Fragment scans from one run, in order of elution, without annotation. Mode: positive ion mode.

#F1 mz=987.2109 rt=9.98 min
87.0435 / 9% | 99.0801 / 7% | 117.0905 / 17% | 157.1231 / 7% | 175.1326 / 14% |
389.2556 / 7% | 447.2973 / 14% | 505.3366 / 15% | 563.3798 / 12% | 621.4202 / 9% |
679.4595 / 16% | 737.5123 / 13% | 795.5440 / 15% | 853.5902 / 14% | 911.6398 / 9% |
984.7304 / 19% | 985.2415 / 10% | 987.2100 / 100%

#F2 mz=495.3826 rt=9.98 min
87.0441 / 2% | 101.0729 / 2% | 104.9929 / 4% | 137.0979 / 3% | 158.9677 / 3% |
163.0693 / 3% | 176.0006 / 3% | 268.0899 / 3% | 335.1769 / 4% | 429.2400 / 3% |
452.7277 / 3% | 463.8157 / 3% | 476.4156 / 5% | 492.1424 / 4% | 493.2261 / 6% |
493.3011 / 2% | 493.5422 / 4% | 495.3809 / 100%

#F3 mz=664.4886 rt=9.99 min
117.0904 / 69% | 175.1340 / 57% | 186.1227 / 73% | 215.1462 / 76% | 247.8296 / 68% |
267.1780 / 85% | 273.1835 / 59% | 331.2114 / 54% | 389.2545 / 93% | 409.2675 / 59% |
438.2919 / 72% | 447.2938 / 100% | 467.3089 / 67% | 496.3276 / 69% | 505.3339 / 76% |
525.3476 / 54% | 563.3751 / 62% | 621.4169 / 66%

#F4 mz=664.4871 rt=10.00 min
81.0309 / 51% | 117.0900 / 57% | 175.1311 / 44% | 186.1258 / 34% | 215.1474 / 32% |
233.1739 / 38% | 244.1618 / 41% | 247.8294 / 47% | 267.1765 / 35% | 273.1858 / 53% |
389.2521 / 76% | 409.2653 / 54% | 438.2887 / 51% | 447.2953 / 100% | 496.3316 / 39% |
505.3347 / 43% | 563.3773 / 57% | 621.4188 / 67%

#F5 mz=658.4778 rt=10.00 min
81.0315 / 100% | 87.0432 / 59% | 117.0907 / 88% | 175.1322 / 58% | 186.1243 / 72% |
215.1446 / 64% | 233.1743 / 56% | 244.1648 / 58% | 247.8296 / 98% | 267.1780 / 74% |
380.2478 / 60% | 389.2517 / 73% | 409.2675 / 76% | 438.2866 / 54% | 447.2912 / 65% |
467.8180 / 58% | 496.3268 / 55% | 563.3753 / 60%

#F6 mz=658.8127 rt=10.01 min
81.0316 / 51% | 117.0917 / 83% | 175.1355 / 66% | 186.1248 / 41% | 215.1438 / 45% |
244.1667 / 46% | 247.8312 / 74% | 267.1778 / 53% | 273.1886 / 39% | 380.2553 / 47% |
389.2498 / 68% | 409.2694 / 94% | 409.7675 / 47% | 438.2861 / 87% | 447.2922 / 100% |
496.3308 / 42% | 505.3360 / 63% | 621.4175 / 81%

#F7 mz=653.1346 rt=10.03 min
81.0313 / 4% | 87.0449 / 4% | 108.0831 / 4% | 115.0748 / 3% | 117.0919 / 19% |
137.1053 / 4% | 157.1208 / 4% | 175.1326 / 4% | 185.1160 / 3% | 215.1504 / 8% |
233.1758 / 6% | 337.1047 / 100% | 338.1086 / 19% | 389.2539 / 4% | 447.2910 / 3% |
505.3286 / 3% | 563.3755 / 3% | 586.5162 / 4%

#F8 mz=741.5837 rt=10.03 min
117.0890 / 9% | 365.1297 / 5% | 389.2530 / 7% | 403.2464 / 5% | 438.2937 / 6% |
442.2712 / 6% | 457.2801 / 5% | 667.4732 / 6% | 701.5094 / 7% | 702.5045 / 6% |
737.4920 / 12% | 738.5122 / 6% | 738.5418 / 7% | 739.0035 / 12% | 739.4761 / 14% |
739.5557 / 12% | 739.6028 / 7% | 741.5844 / 100%

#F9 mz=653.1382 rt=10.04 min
87.0439 / 7% | 99.0807 / 5% | 108.0851 / 12% | 115.0748 / 4% | 117.0894 / 16% |
157.1225 / 4% | 166.1283 / 7% | 175.1332 / 5% | 196.1376 / 4% | 215.1602 / 4% |
233.1727 / 10% | 273.1849 / 3% | 291.2182 / 4% | 337.1045 / 100% | 338.1082 / 15% |
505.3416 / 2% | 650.3652 / 2% | 651.4907 / 3%

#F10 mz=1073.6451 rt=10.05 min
982.3425 / 3% | 988.5730 / 3% | 988.6682 / 18% | 989.1670 / 14% | 989.6895 / 100% |
989.8933 / 2% | 990.1930 / 93% | 990.5963 / 4% | 990.6868 / 64% | 990.8453 / 2% |
991.0646 / 3% | 991.1863 / 22% | 991.6084 / 4% | 991.6932 / 8% | 997.6755 / 3% |
1050.6576 / 3% | 1069.6141 / 3% | 1069.7229 / 6%

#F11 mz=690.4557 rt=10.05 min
255.2289 / 24% | 387.2323 / 15% | 447.2893 / 18% | 667.0921 / 15% | 667.4626 / 100% |
667.7361 / 26% | 667.7932 / 97% | 668.1263 / 64% | 668.1993 / 20% | 668.4642 / 38% |
668.7926 / 16% | 686.7942 / 46% | 687.1272 / 58% | 687.4473 / 24% | 687.5066 / 48% |
688.5192 / 19% | 688.5938 / 12% | 690.4520 / 19%

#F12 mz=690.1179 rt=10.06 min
87.0433 / 8% | 261.1093 / 8% | 371.2594 / 9% | 403.2458 / 15% | 404.2545 / 8% |
667.4479 / 81% | 667.7921 / 100% | 668.1276 / 63% | 668.4575 / 28% | 669.1198 / 11% |
686.1316 / 11% | 686.4696 / 28% | 686.7905 / 29% | 687.1425 / 36% | 687.4589 / 34% |
687.5184 / 17% | 687.8126 / 16% | 688.5021 / 9%

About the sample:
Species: Homo sapiens
Acquired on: maXis
Preparation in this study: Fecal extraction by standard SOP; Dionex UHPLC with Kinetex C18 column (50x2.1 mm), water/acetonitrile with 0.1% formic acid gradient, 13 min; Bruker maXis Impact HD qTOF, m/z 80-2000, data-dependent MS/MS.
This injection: material: feces
Title: Danone fermentation study
Keywords: fecal, fermentation, fermented foods
MassIVE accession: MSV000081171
